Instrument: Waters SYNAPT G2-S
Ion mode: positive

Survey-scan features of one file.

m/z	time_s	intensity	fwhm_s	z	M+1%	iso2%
599.502	521	3.9e4	14	-	-	-
761.542	521	3.6e4	14	-	-	-
125.000	521	2.1e4	14	-	-	-
866.528	521	1.8e4	14	1	71	25
86.097	521	1.5e4	14	-	-	-
520.509	528	2.9e5	14	1	32	-
560.501	528	2.3e5	14	1	31	-
576.475	528	1.3e5	14	-	-	-
264.269	528	3.2e4	14	-	-	-
792.554	531	8.6e4	15	1	43	-
651.534	531	4.0e4	15	-	-	-
810.600	534	1.3e7	15	1	53	11
832.581	534	1.4e6	12	1	41	8
848.558	534	1.3e6	15	1	40	13
789.484	534	5.6e4	15	1	44	-
773.509	534	4.7e4	15	1	46	-
900.570	534	3.1e4	15	1	52	-
786.601	537	1.4e6	15	1	45	9
808.583	537	1.5e5	15	1	47	-
605.550	540	1.3e5	12	1	36	9
836.616	543	5.4e4	12	1	48	-
874.573	543	1.5e4	12	-	-	-
261.110	546	2.1e4	32	-	-	-
668.618	546	2.1e4	87	-	-	-
786.601	557	1.1e7	14	1	57	12
808.582	557	5.7e5	14	1	40	-
824.557	557	5.7e5	14	1	42	13
184.073	557	2.7e5	14	-	-	-
765.483	557	2.4e4	14	1	43	-
749.509	557	1.8e4	14	1	47	-
515.414	560	6.3e6	12	1	28	6
537.395	560	4.0e6	17	1	27	6
553.369	560	2.4e6	17	1	27	10
329.214	560	8.0e5	12	1	16	4
143.016	560	2.9e5	12	-	-	-
532.439	560	9.9e4	12	1	32	-
347.225	560	8.9e4	12	-	-	-
718.538	560	6.6e4	12	1	38	-
577.519	560	6.1e4	12	1	38	-
161.027	560	2.8e4	12	-	-	-
